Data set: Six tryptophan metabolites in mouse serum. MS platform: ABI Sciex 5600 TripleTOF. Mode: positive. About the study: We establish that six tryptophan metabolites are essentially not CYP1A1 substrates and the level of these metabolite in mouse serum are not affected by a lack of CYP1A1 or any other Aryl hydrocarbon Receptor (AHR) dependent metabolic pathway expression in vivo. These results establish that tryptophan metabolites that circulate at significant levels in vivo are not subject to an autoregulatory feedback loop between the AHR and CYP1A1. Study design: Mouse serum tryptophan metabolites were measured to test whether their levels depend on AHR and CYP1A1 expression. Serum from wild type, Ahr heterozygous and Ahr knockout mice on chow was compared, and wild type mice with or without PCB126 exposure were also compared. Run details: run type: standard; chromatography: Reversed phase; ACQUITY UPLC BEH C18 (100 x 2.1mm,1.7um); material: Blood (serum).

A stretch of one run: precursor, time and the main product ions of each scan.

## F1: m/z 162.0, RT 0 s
53.9; 3
55.9; 2
56.9; 6
57.9; 13
58.9; 2
70.1; 5
72.8; 8
73.0; 100
82.0; 3
85.9; 4
99.0; 17
100.0; 3
100.0; 3
115.9; 5
116.1; 39
127.0; 2
127.0; 4
149.0; 5
162.1; 4
162.1; 14

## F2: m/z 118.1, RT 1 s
55.9; 27
56.9; 6
57.9; 8
58.1; 35
58.9; 4
59.1; 8
71.9; 34
72.7; 4
72.9; 100
76.9; 2
89.9; 22
99.0; 1
100.9; 3
118.1; 30

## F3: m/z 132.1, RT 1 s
55.9; 15
56.9; 5
61.9; 2
62.9; 7
67.9; 5
71.9; 8
72.9; 40
73.9; 13
89.9; 8
90.9; 100
90.9; 7
114.0; 9
131.9; 12
132.1; 3

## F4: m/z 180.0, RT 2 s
82.0; 40
100.0; 22
138.9; 70
144.0; 54
151.9; 37
180.1; 100

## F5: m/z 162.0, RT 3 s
55.9; 4
57.9; 8
57.9; 1
70.1; 9
72.9; 3
73.0; 100
77.0; 2
84.9; 5
93.1; 5
99.0; 13
100.0; 12
102.9; 5
116.1; 37
116.1; 4
127.0; 5
144.1; 17
161.9; 2
162.1; 32
162.1; 5

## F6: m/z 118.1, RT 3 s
55.9; 33
56.9; 6
57.9; 6
58.1; 30
59.0; 4
59.1; 13
61.9; 1
71.9; 37
72.9; 100
89.9; 15
100.9; 2
117.9; 3
118.1; 26

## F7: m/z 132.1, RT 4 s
55.9; 13
56.9; 2
57.9; 2
61.9; 2
62.9; 11
67.9; 3
71.9; 7
72.9; 29
73.9; 13
89.9; 1
89.9; 5
90.9; 100
90.9; 2
90.9; 2
103.0; 1
104.0; 2
104.0; 3
114.0; 4
131.9; 15

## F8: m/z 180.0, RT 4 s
55.9; 19
57.9; 26
58.9; 7
82.0; 8
139.0; 30
162.0; 100

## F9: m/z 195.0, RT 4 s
148.9; 100

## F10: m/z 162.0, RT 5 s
56.9; 6
57.9; 15
58.9; 6
70.1; 3
70.1; 12
72.9; 2
73.0; 100
74.9; 2
82.0; 2
99.0; 21
99.9; 2
100.0; 1
100.0; 7
102.9; 2
116.1; 25
144.0; 18
144.1; 4
162.1; 12
162.1; 10
162.1; 13

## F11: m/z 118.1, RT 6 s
55.9; 30
56.9; 5
57.9; 1
57.9; 3
58.1; 32
59.0; 3
59.1; 10
71.9; 34
72.9; 100
76.9; 3
89.9; 29
99.0; 4
118.1; 39

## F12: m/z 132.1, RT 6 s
53.9; 2
55.9; 14
56.9; 3
61.9; 1
62.9; 3
67.9; 2
71.9; 10
72.9; 35
73.9; 12
89.9; 1
89.9; 2
90.9; 100
90.9; 3
104.0; 1
114.0; 8
131.9; 5
132.0; 2
